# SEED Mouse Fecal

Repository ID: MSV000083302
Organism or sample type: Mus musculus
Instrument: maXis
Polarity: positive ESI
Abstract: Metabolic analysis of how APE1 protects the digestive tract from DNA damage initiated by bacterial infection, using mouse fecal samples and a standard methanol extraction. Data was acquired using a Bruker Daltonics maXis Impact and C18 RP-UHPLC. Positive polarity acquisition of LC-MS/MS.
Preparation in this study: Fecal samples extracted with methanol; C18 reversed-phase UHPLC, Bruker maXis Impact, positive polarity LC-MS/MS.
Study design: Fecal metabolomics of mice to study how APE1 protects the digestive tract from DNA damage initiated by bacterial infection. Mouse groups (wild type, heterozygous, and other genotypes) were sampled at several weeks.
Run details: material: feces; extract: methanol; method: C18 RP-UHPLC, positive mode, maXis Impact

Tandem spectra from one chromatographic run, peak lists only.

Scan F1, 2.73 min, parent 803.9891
603.2498 [0.09] 575.3577 [0.37] 574.3552 [1.00] 502.7081 [0.08]
475.2048 [0.31] 305.1826 [0.07] 291.1553 [0.10] 259.0925 [0.20]
240.0636 [0.17] 217.1200 [0.22] 216.1235 [0.26] 204.0870 [0.09]
200.1102 [0.08] 199.1078 [0.40] 198.1116 [0.08] 181.0965 [0.08]
180.1022 [0.07] 139.0754 [0.48]

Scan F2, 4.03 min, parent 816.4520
816.4424 [0.10] 589.3050 [0.06] 588.3020 [0.18] 538.2704 [0.06]
489.2354 [0.21] 426.2779 [0.06] 425.2758 [0.26] 393.1837 [0.07]
392.1824 [0.16] 296.1982 [0.07] 294.1174 [0.06] 293.1122 [0.35]
265.1200 [0.07] 230.1587 [0.12] 229.1551 [1.00] 197.1292 [0.13]
169.1347 [0.17] 136.0757 [0.10]

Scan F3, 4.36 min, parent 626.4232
626.4235 [0.37] 624.0347 [0.21] 623.0317 [1.00] 608.4188 [0.07]
541.0075 [0.10] 513.3409 [0.06] 466.2327 [0.04] 399.2614 [0.04]
329.2200 [0.05] 321.1130 [0.04] 298.2135 [0.15] 227.1768 [0.11]
216.1347 [0.09] 199.1798 [0.04] 198.1233 [0.04] 185.1283 [0.06]
137.0588 [0.05] 115.0867 [0.07]

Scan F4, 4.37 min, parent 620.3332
620.3319 [0.23] 558.0177 [0.10] 540.0063 [0.30] 477.9891 [0.12]
475.9938 [0.07] 473.2841 [0.16] 472.2811 [0.54] 456.2682 [0.06]
455.9876 [0.07] 455.2677 [0.28] 454.2700 [0.76] 442.2705 [0.06]
393.9703 [0.09] 278.1942 [0.14] 277.1912 [0.74] 250.1443 [0.08]
207.1212 [0.14] 206.1177 [1.00]

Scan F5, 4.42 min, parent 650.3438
650.3444 [0.39] 503.2949 [0.14] 502.2914 [0.52] 485.2809 [0.24]
484.2809 [0.76] 473.2809 [0.10] 472.2822 [0.37] 455.2607 [0.23]
454.2710 [0.34] 308.2046 [0.16] 307.2016 [0.79] 277.1912 [0.25]
250.1445 [0.11] 237.1323 [0.14] 236.1286 [1.00] 206.1177 [0.39]
159.0925 [0.16] 137.0591 [0.10]

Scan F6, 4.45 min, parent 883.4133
883.4129 [0.09] 619.2550 [0.07] 618.2526 [0.39] 617.2495 [1.00]
590.2585 [0.09] 589.2554 [0.22] 493.1976 [0.11] 440.1903 [0.16]
439.1872 [0.56] 423.1636 [0.05] 422.1612 [0.18] 324.0958 [0.19]
323.0922 [0.89] 315.1348 [0.16] 298.1083 [0.07] 291.0655 [0.05]
267.1707 [0.06] 250.1448 [0.09]

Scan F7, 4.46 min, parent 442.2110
439.1860 [0.18] 422.1624 [0.17] 375.2394 [0.07] 353.2484 [0.15]
324.0963 [0.17] 323.0914 [0.71] 298.1100 [0.10] 291.0671 [0.12]
267.1706 [0.25] 256.0588 [0.13] 251.1460 [0.13] 250.1431 [0.58]
201.0535 [0.23] 179.0702 [0.13] 177.0558 [0.09] 138.0638 [0.07]
137.0598 [1.00] 72.0811 [0.08]

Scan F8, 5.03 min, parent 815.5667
408.2830 [0.05] 407.2790 [0.19] 390.2724 [0.13] 389.2688 [0.48]
374.2773 [0.10] 373.2740 [0.38] 372.2617 [0.13] 371.2584 [0.50]
356.2669 [0.13] 355.2631 [0.54] 354.2512 [0.25] 353.2480 [1.00]
337.2528 [0.08] 336.2411 [0.07] 335.2375 [0.24] 317.2265 [0.05]
271.1694 [0.13] 245.1538 [0.10]

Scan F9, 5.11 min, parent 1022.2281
818.5848 [0.03] 817.5818 [0.06] 392.2880 [0.18] 391.2846 [0.68]
375.2808 [0.04] 374.2774 [0.27] 373.2742 [1.00] 356.2670 [0.18]
355.2637 [0.68] 337.2534 [0.08]

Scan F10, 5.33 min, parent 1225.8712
819.5884 [0.05] 818.5856 [0.19] 817.5821 [0.35] 800.5751 [0.06]
799.5715 [0.11] 781.5612 [0.03] 391.2843 [0.10] 375.2802 [0.04]
374.2773 [0.34] 373.2742 [1.00] 356.2667 [0.15] 355.2635 [0.59]

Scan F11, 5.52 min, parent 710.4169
685.3928 [0.10] 636.3717 [0.14] 540.3423 [0.11] 522.3292 [0.30]
468.2819 [0.36] 450.2715 [0.19] 427.2549 [0.18] 409.2451 [0.32]
360.1955 [0.16] 337.1884 [0.22] 326.2070 [0.60] 227.1393 [1.00]
199.1442 [0.46] 187.1084 [0.46] 169.0975 [0.12] 118.0687 [0.19]
100.1117 [0.47] 84.0816 [0.16]

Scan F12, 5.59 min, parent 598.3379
355.2627 [0.07] 337.2535 [0.03] 209.0648 [0.07] 208.0605 [0.62]
191.0529 [0.05] 190.0500 [0.47] 163.0585 [0.11] 162.0547 [1.00]
146.0597 [0.10]

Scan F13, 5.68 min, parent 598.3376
355.2632 [0.12] 337.2410 [0.04] 209.0636 [0.07] 208.0602 [0.56]
191.0515 [0.05] 190.0496 [0.43] 163.0577 [0.09] 162.0543 [1.00]

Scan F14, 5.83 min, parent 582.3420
355.2638 [0.06] 337.2519 [0.03] 193.0682 [0.08] 192.0654 [0.55]
175.0574 [0.06] 174.0547 [0.50] 147.0631 [0.10] 146.0599 [1.00]

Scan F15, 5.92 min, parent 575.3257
412.2591 [0.11] 355.2602 [0.11] 347.1801 [0.08] 320.1889 [0.05]
319.1835 [0.23] 300.1777 [0.12] 299.1752 [0.45] 272.1829 [0.24]
271.1808 [1.00] 229.1553 [0.08] 208.0580 [0.05] 206.1008 [0.08]
195.0981 [0.04] 172.1146 [0.13] 162.0549 [0.06] 158.0975 [0.08]
124.1126 [0.10] 116.0696 [0.08]

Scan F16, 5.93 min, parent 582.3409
356.2684 [0.18] 355.2625 [0.75] 337.2513 [0.09] 213.1617 [0.06]
209.0619 [0.07] 208.0608 [0.48] 199.1467 [0.05] 193.0703 [0.07]
192.0651 [0.46] 190.0497 [0.34] 175.0574 [0.07] 174.0544 [0.56]
162.0547 [0.83] 161.1321 [0.05] 147.0628 [0.11] 146.0601 [1.00]
145.0997 [0.07] 123.0423 [0.05]

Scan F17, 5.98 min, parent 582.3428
355.2625 [0.07] 208.0605 [0.04] 193.0690 [0.06] 192.0654 [0.62]
175.0573 [0.07] 174.0546 [0.56] 162.0553 [0.05] 147.0629 [0.11]
146.0598 [1.00] 128.0493 [0.04]

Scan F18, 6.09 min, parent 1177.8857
786.5956 [0.10] 785.5924 [0.20] 767.5817 [0.04] 376.2929 [0.06]
375.2894 [0.24] 359.2854 [0.04] 358.2823 [0.34] 357.2793 [1.00]
339.2685 [0.08]

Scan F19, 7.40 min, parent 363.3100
361.2703 [0.24] 305.2475 [0.06] 239.0929 [0.08] 237.1080 [0.05]
221.0797 [0.08] 203.0741 [0.07] 179.0693 [0.09] 175.0761 [0.07]
167.0317 [0.10] 165.0905 [0.08] 151.0745 [0.07] 137.0590 [0.10]
123.0800 [0.09] 123.0434 [1.00] 97.0629 [0.05] 95.0854 [0.11]

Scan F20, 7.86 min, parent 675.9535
579.3289 [0.46] 329.1569 [0.52] 313.1622 [0.41] 255.1203 [0.76]
209.0809 [0.82] 197.0818 [0.54] 193.0835 [0.50] 181.0843 [0.44]
179.1028 [0.40] 179.0663 [0.40] 175.1325 [0.78] 157.1215 [0.38]
157.1007 [0.47] 137.0559 [0.44] 123.0800 [0.43] 123.0413 [0.67]
117.0903 [1.00] 115.0758 [0.39]

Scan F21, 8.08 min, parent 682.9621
656.4444 [0.52] 535.3051 [0.43] 367.1711 [0.49] 307.1508 [0.40]
255.1208 [0.51] 233.1745 [0.56] 211.0941 [0.53] 209.0782 [0.52]
197.0769 [0.78] 195.0968 [0.59] 183.0627 [0.42] 181.0836 [0.62]
175.1336 [0.59] 157.1217 [0.52] 123.0799 [0.42] 123.0406 [1.00]
117.0904 [0.68] 99.0808 [0.48]

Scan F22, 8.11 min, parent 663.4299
663.4280 [1.00] 661.4482 [0.07] 661.3354 [0.04] 634.4245 [0.04]
491.2808 [0.06] 329.1575 [0.04] 271.1200 [0.04] 255.1197 [0.11]
233.1752 [0.04] 223.0906 [0.04] 211.0969 [0.05] 209.0774 [0.04]
197.0791 [0.07] 181.0838 [0.05] 137.0583 [0.06] 123.0781 [0.04]
123.0421 [0.08] 117.0903 [0.05]

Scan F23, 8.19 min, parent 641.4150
641.4129 [1.00] 612.4140 [0.08] 341.1568 [0.12] 311.1455 [0.07]
309.1362 [0.06] 265.1386 [0.09] 237.1076 [0.07] 209.0782 [0.11]
197.0784 [0.12] 195.0977 [0.12] 183.0638 [0.06] 181.0827 [0.08]
179.0671 [0.07] 177.0893 [0.07] 137.0565 [0.10] 123.0794 [0.08]
123.0406 [0.11] 115.0757 [0.06]

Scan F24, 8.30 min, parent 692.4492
692.4476 [1.00] 689.3644 [0.05] 447.3025 [0.04] 433.2396 [0.06]
329.1559 [0.09] 271.1135 [0.05] 255.1198 [0.06] 253.1021 [0.05]
237.1108 [0.04] 211.0949 [0.05] 209.0782 [0.05] 197.0767 [0.06]
193.0847 [0.04] 186.1212 [0.05] 167.0668 [0.04] 123.0410 [0.10]
117.0913 [0.08] 99.0787 [0.04]

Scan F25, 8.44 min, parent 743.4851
743.4791 [1.00] 477.2650 [0.03] 389.2487 [0.04] 329.1564 [0.03]
255.1190 [0.03] 253.1012 [0.03] 237.1088 [0.05] 233.1752 [0.05]
209.0791 [0.03] 197.0790 [0.05] 193.0820 [0.03] 181.0833 [0.04]
179.1051 [0.03] 175.1310 [0.04] 157.1038 [0.03] 137.0550 [0.04]
123.0409 [0.07] 117.0897 [0.07]

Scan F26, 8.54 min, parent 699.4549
699.4528 [1.00] 670.4506 [0.04] 447.2820 [0.03] 389.2121 [0.03]
385.1798 [0.03] 367.1742 [0.03] 341.1520 [0.03] 255.1159 [0.03]
239.1295 [0.03] 237.1083 [0.04] 223.0925 [0.04] 209.0763 [0.04]
197.0763 [0.09] 186.1218 [0.04] 181.0832 [0.03] 137.0566 [0.08]
123.0410 [0.04] 117.0931 [0.04]

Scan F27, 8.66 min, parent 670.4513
670.4503 [1.00] 447.2890 [0.05] 389.2478 [0.04] 355.1673 [0.03]
341.1539 [0.03] 329.1569 [0.04] 255.1189 [0.04] 253.1021 [0.04]
237.1070 [0.04] 211.0922 [0.04] 209.0760 [0.04] 197.0780 [0.04]
195.0984 [0.03] 193.0813 [0.03] 181.0831 [0.04] 175.1292 [0.04]
137.0555 [0.06] 123.0410 [0.07]

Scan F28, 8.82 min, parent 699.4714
699.4707 [1.00] 621.4112 [0.04] 505.3317 [0.05] 447.2902 [0.08]
389.2471 [0.07] 385.1832 [0.03] 331.2040 [0.03] 329.1552 [0.06]
255.1193 [0.03] 221.1123 [0.04] 197.0773 [0.07] 193.0819 [0.05]
175.1319 [0.07] 157.1203 [0.04] 137.0569 [0.03] 123.0396 [0.06]
117.0899 [0.04] 99.0793 [0.03]

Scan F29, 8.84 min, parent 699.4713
699.4704 [1.00] 505.3288 [0.04] 447.2924 [0.03] 389.2488 [0.05]
329.1562 [0.03] 323.1452 [0.03] 267.1164 [0.03] 255.1176 [0.04]
233.1720 [0.03] 209.0776 [0.04] 197.0777 [0.04] 195.0966 [0.04]
181.0823 [0.04] 175.1321 [0.04] 157.1053 [0.03] 137.0576 [0.05]
123.0407 [0.05] 117.0894 [0.05]

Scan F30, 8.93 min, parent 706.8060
403.1931 [0.54] 341.1554 [0.40] 329.1573 [0.45] 283.1105 [0.38]
255.1196 [0.92] 237.1084 [0.49] 223.0916 [0.52] 209.0789 [0.58]
197.0764 [1.00] 195.0977 [0.44] 181.0839 [0.42] 175.1326 [0.39]
157.1201 [0.43] 137.0552 [0.47] 133.0869 [0.42] 123.0403 [0.94]
117.0905 [0.54] 115.0745 [0.38]

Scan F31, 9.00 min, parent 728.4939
728.4911 [1.00] 725.4517 [0.03] 679.4530 [0.03] 621.4160 [0.03]
563.3737 [0.04] 505.3288 [0.05] 447.2918 [0.05] 389.2474 [0.04]
331.2068 [0.03] 237.1086 [0.04] 197.0753 [0.03] 195.0968 [0.03]
181.0833 [0.03] 175.1322 [0.04] 137.0555 [0.03] 123.0410 [0.05]
117.0897 [0.04] 99.0789 [0.03]

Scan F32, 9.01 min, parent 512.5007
512.5009 [0.95] 311.2913 [0.05] 284.2639 [0.20] 283.2618 [0.88]
274.2736 [0.11] 267.1195 [0.07] 257.2658 [0.17] 256.2617 [1.00]
237.1082 [0.08] 228.2323 [0.05] 209.0743 [0.08] 197.0778 [0.07]
195.0977 [0.06] 193.0829 [0.07] 181.0823 [0.07] 179.0666 [0.06]
123.0805 [0.06] 123.0414 [0.13]

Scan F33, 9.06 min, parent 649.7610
649.7565 [1.00] 647.4802 [0.06] 505.3282 [0.09] 447.2879 [0.07]
329.1570 [0.11] 313.1975 [0.06] 295.1527 [0.07] 255.1200 [0.09]
209.0769 [0.10] 197.0787 [0.13] 193.0869 [0.07] 181.0835 [0.15]
175.1325 [0.08] 137.0578 [0.08] 133.0850 [0.10] 123.0415 [0.11]
117.0898 [0.10] 115.0736 [0.07]

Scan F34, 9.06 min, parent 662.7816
659.7553 [0.56] 659.4306 [0.97] 659.0867 [0.54] 563.3718 [0.38]
345.1548 [0.42] 343.1698 [0.40] 329.1582 [0.74] 255.1168 [0.64]
237.1075 [0.39] 211.0906 [0.42] 197.0789 [0.70] 195.0976 [0.43]
193.0839 [0.34] 181.0824 [0.68] 137.0567 [0.51] 123.0405 [1.00]
117.0891 [0.59] 115.0750 [0.38]

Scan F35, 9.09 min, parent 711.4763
709.3654 [0.39] 708.4716 [0.40] 397.1776 [0.40] 341.1534 [0.42]
323.1443 [0.46] 255.1203 [0.57] 253.1419 [0.39] 233.1748 [0.46]
209.0773 [0.46] 195.0963 [0.76] 193.0826 [0.42] 181.0835 [0.70]
175.1323 [0.69] 133.0841 [0.86] 123.0408 [1.00] 117.0905 [0.77]
99.0797 [0.60] 89.0598 [0.41]

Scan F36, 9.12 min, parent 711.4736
708.4418 [0.39] 351.1791 [0.43] 341.1567 [0.39] 329.1583 [0.46]
271.1121 [0.48] 255.1161 [0.46] 251.1242 [0.41] 223.0913 [0.72]
209.0760 [0.61] 197.0770 [0.80] 193.0803 [0.42] 175.1306 [0.86]
137.0557 [0.58] 133.0846 [0.40] 123.0399 [1.00] 117.0905 [0.84]
99.0807 [0.46] 97.0653 [0.45]

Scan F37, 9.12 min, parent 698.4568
698.4482 [1.00] 695.4321 [0.05] 554.5054 [0.05] 329.1536 [0.06]
255.1183 [0.09] 223.0905 [0.07] 211.0903 [0.06] 209.0753 [0.08]
197.0760 [0.08] 195.0977 [0.09] 181.0816 [0.09] 157.1197 [0.07]
137.0575 [0.07] 133.0852 [0.06] 123.0788 [0.06] 123.0404 [0.16]
117.0898 [0.07] 115.0738 [0.05]

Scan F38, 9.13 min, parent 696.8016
554.5069 [0.40] 329.1550 [0.56] 255.1175 [0.59] 251.1235 [0.34]
237.1074 [0.60] 223.0902 [0.45] 211.0932 [0.42] 209.0757 [0.48]
197.0758 [0.74] 195.0978 [0.45] 181.0831 [0.46] 175.1306 [0.54]
137.0557 [0.62] 133.0839 [0.42] 123.0404 [1.00] 117.0895 [0.66]
115.0733 [0.32] 99.0797 [0.55]

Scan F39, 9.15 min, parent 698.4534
698.4494 [1.00] 447.2880 [0.06] 389.2480 [0.06] 385.1772 [0.05]
329.1545 [0.08] 255.1159 [0.06] 237.1074 [0.06] 223.0913 [0.06]
211.0942 [0.05] 197.0761 [0.10] 195.0984 [0.07] 181.0813 [0.06]
175.1318 [0.08] 137.0555 [0.10] 123.0788 [0.06] 123.0405 [0.09]
117.0895 [0.11] 89.0601 [0.05]

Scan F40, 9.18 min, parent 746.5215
679.4497 [0.49] 621.4146 [0.36] 563.3674 [0.43] 505.3315 [0.58]
447.2866 [0.54] 389.2467 [0.59] 329.1538 [0.25] 313.1967 [0.25]
233.1718 [0.43] 223.0910 [0.24] 211.0928 [0.23] 197.0769 [0.31]
195.1000 [0.32] 175.1304 [0.59] 157.1211 [0.40] 123.0405 [0.40]
117.0900 [1.00] 99.0794 [0.25]

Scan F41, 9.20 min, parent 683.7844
683.7769 [1.00] 607.3792 [0.06] 563.3737 [0.06] 505.3318 [0.06]
491.2923 [0.06] 447.2939 [0.08] 329.1557 [0.08] 255.1172 [0.06]
253.1035 [0.06] 209.0766 [0.07] 197.0784 [0.06] 195.0977 [0.06]
193.0811 [0.07] 181.0831 [0.06] 137.0552 [0.06] 123.0790 [0.06]
123.0405 [0.13] 117.0904 [0.12]

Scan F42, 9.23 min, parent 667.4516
664.4252 [0.95] 664.0887 [0.85] 663.7570 [0.53] 505.3325 [0.64]
447.2870 [0.85] 389.2475 [0.75] 329.1549 [0.48] 255.1190 [0.61]
251.1242 [0.49] 237.1070 [0.70] 233.1720 [0.47] 195.0994 [0.52]
193.0805 [0.69] 181.0826 [0.72] 175.1311 [0.99] 137.0555 [0.52]
123.0401 [1.00] 117.0906 [0.64]

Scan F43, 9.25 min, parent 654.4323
654.4262 [1.00] 563.3604 [0.06] 505.3312 [0.10] 447.2874 [0.07]
389.2452 [0.07] 351.1779 [0.06] 349.1855 [0.06] 329.1548 [0.06]
255.1185 [0.08] 237.1074 [0.08] 211.0907 [0.05] 197.0756 [0.08]
193.0815 [0.05] 181.0820 [0.10] 175.1308 [0.07] 133.0835 [0.05]
123.0403 [0.09] 117.0902 [0.11]

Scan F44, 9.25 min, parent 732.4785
732.4753 [1.00] 554.5074 [0.04] 329.1536 [0.04] 255.1175 [0.03]
253.1402 [0.03] 237.1058 [0.05] 209.0758 [0.03] 197.0760 [0.06]
181.0845 [0.04] 177.1103 [0.04] 175.1308 [0.04] 137.0568 [0.05]
133.0841 [0.06] 123.0406 [0.07] 117.0901 [0.07] 115.0738 [0.05]
99.0792 [0.03] 89.0594 [0.04]

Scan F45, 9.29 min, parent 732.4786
732.4741 [1.00] 730.4340 [0.05] 447.2876 [0.05] 415.1902 [0.05]
329.1513 [0.08] 255.1180 [0.06] 209.0755 [0.05] 197.0770 [0.06]
195.0971 [0.05] 193.0832 [0.05] 181.0821 [0.05] 177.1122 [0.05]
175.1309 [0.06] 137.0564 [0.06] 133.0863 [0.07] 123.0409 [0.07]
117.0904 [0.10] 115.0728 [0.05]

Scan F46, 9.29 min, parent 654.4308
654.4252 [1.00] 505.3284 [0.15] 389.2452 [0.14] 369.1846 [0.12]
313.1584 [0.14] 255.1180 [0.15] 237.1088 [0.15] 235.1284 [0.11]
223.0915 [0.14] 209.0758 [0.14] 197.0751 [0.16] 181.0817 [0.18]
179.1046 [0.15] 175.1333 [0.13] 137.0558 [0.19] 123.0417 [0.36]
117.0900 [0.13] 115.0743 [0.14]

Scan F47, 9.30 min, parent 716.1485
713.1257 [0.51] 712.7906 [0.77] 712.4521 [0.49] 385.1805 [0.49]
295.1493 [0.51] 237.1060 [0.60] 209.0770 [0.54] 197.0769 [0.53]
195.0962 [0.48] 181.0820 [0.56] 175.1308 [0.57] 137.0567 [0.53]
133.0851 [1.00] 123.0391 [0.86] 117.0895 [0.85] 115.0745 [0.63]
99.0800 [0.56] 89.0589 [0.48]

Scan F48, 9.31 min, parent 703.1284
703.1230 [1.00] 701.5235 [0.07] 385.1813 [0.04] 329.1519 [0.06]
311.1440 [0.05] 255.1170 [0.08] 237.1069 [0.06] 209.0755 [0.04]
197.0771 [0.05] 195.0988 [0.05] 181.0813 [0.06] 177.1136 [0.04]
175.1312 [0.06] 137.0572 [0.06] 133.0842 [0.08] 123.0396 [0.10]
117.0904 [0.09] 115.0743 [0.07]

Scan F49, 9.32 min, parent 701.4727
698.4427 [0.41] 505.3117 [0.39] 329.1529 [0.45] 255.1169 [0.58]
237.1071 [0.51] 233.1732 [0.39] 223.0946 [0.39] 211.0937 [0.39]
209.0762 [0.41] 197.0765 [0.61] 181.0816 [0.44] 175.1327 [0.80]
157.1221 [0.45] 137.0562 [0.52] 133.0856 [0.50] 123.0401 [1.00]
117.0895 [0.77] 115.0738 [0.39]

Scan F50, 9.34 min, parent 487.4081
487.4077 [1.00] 485.3925 [0.11] 485.2674 [0.03] 283.1118 [0.02]
267.1180 [0.03] 255.1170 [0.04] 237.1420 [0.02] 237.1096 [0.04]
223.0917 [0.02] 209.0772 [0.08] 197.0785 [0.05] 195.0969 [0.05]
193.0810 [0.03] 181.0825 [0.04] 165.0517 [0.03] 137.0558 [0.05]
123.0787 [0.04] 123.0407 [0.10]

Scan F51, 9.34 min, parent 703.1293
703.1232 [1.00] 701.5504 [0.06] 563.3701 [0.05] 433.2541 [0.05]
389.2482 [0.05] 329.1534 [0.06] 267.1184 [0.04] 255.1182 [0.05]
209.0755 [0.05] 197.0764 [0.07] 181.0821 [0.05] 175.1311 [0.05]
157.1203 [0.05] 137.0566 [0.08] 133.0841 [0.07] 123.0406 [0.09]
117.0896 [0.09] 99.0793 [0.07]

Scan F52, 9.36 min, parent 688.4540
688.4481 [1.00] 685.4304 [0.05] 505.3282 [0.05] 447.2890 [0.06]
385.1818 [0.05] 329.1532 [0.07] 255.1172 [0.07] 237.1047 [0.05]
197.0778 [0.06] 195.0980 [0.05] 193.0801 [0.05] 181.0817 [0.05]
175.1298 [0.07] 137.0556 [0.08] 123.0401 [0.10] 117.0899 [0.10]
115.0743 [0.05] 99.0796 [0.04]

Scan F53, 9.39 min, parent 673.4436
673.4366 [1.00] 671.9290 [0.08] 671.3574 [0.06] 563.3679 [0.06]
505.3269 [0.06] 447.2780 [0.05] 349.1830 [0.06] 341.1515 [0.05]
329.1537 [0.07] 313.1560 [0.05] 237.1069 [0.07] 197.0760 [0.06]
195.0960 [0.06] 181.0807 [0.05] 175.1313 [0.08] 133.0840 [0.06]
123.0400 [0.09] 117.0896 [0.11]

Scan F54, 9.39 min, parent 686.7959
683.7726 [0.72] 683.4328 [1.00] 683.1044 [0.56] 563.3672 [0.27]
505.3278 [0.28] 389.2465 [0.35] 359.0212 [0.32] 355.0633 [0.65]
329.1513 [0.45] 255.1159 [0.32] 237.1090 [0.24] 197.0773 [0.29]
193.0810 [0.27] 181.0821 [0.26] 175.1310 [0.38] 137.0548 [0.45]
123.0396 [0.50] 117.0890 [0.50]

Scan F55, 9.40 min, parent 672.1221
669.0998 [0.72] 668.7614 [1.00] 668.4212 [0.59] 621.4027 [0.53]
505.3283 [0.71] 447.2795 [0.68] 389.2454 [0.68] 329.1523 [0.92]
255.1139 [0.52] 237.1062 [0.62] 197.0770 [0.74] 195.0960 [0.60]
181.0811 [0.67] 175.1306 [0.95] 137.0559 [0.75] 133.0838 [0.54]
123.0401 [0.93] 117.0894 [0.88]

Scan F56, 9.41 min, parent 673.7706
673.7659 [1.00] 672.1716 [0.05] 671.9168 [0.05] 505.3170 [0.08]
447.2800 [0.07] 389.2377 [0.06] 329.1500 [0.06] 313.1571 [0.05]
237.1045 [0.05] 209.0735 [0.05] 197.0748 [0.05] 195.0957 [0.07]
181.0812 [0.06] 175.1293 [0.05] 137.0559 [0.05] 123.0391 [0.10]
117.0886 [0.05] 99.0789 [0.05]

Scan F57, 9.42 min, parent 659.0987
659.0907 [1.00] 657.4985 [0.05] 653.3951 [0.05] 563.3715 [0.04]
447.2867 [0.05] 389.2441 [0.06] 341.1478 [0.04] 329.1494 [0.06]
255.1143 [0.06] 209.0735 [0.04] 197.0758 [0.06] 183.0598 [0.04]
181.0792 [0.07] 175.1281 [0.06] 133.0840 [0.04] 123.0381 [0.10]
117.0880 [0.08] 115.0735 [0.04]

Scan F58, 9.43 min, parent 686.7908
684.0934 [0.23] 683.7681 [0.48] 683.4296 [1.00] 683.0984 [0.64]
447.2890 [0.18] 355.0646 [0.17] 341.1528 [0.18] 329.1519 [0.31]
323.1410 [0.19] 211.0899 [0.19] 209.0756 [0.21] 197.0741 [0.26]
195.0980 [0.20] 181.0790 [0.25] 175.1284 [0.17] 137.0531 [0.20]
123.0392 [0.47] 117.0886 [0.19]

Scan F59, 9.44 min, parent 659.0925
659.0876 [1.00] 657.4891 [0.05] 505.3216 [0.04] 447.2841 [0.08]
389.2431 [0.07] 341.1497 [0.04] 329.1490 [0.10] 311.1386 [0.04]
209.0738 [0.04] 197.0752 [0.04] 195.0926 [0.04] 175.1301 [0.04]
153.0484 [0.04] 133.0833 [0.06] 123.0390 [0.08] 117.0875 [0.08]
115.0726 [0.04] 89.0575 [0.04]

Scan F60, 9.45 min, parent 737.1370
737.1361 [1.00] 447.2681 [0.02] 349.1755 [0.02] 329.1466 [0.02]
271.1091 [0.02] 255.1140 [0.04] 237.1021 [0.02] 197.0738 [0.04]
195.0941 [0.03] 181.0777 [0.03] 175.1277 [0.05] 157.1184 [0.04]
133.0828 [0.06] 123.0387 [0.06] 117.0872 [0.05] 115.0735 [0.02]
99.0773 [0.03] 87.0421 [0.03]
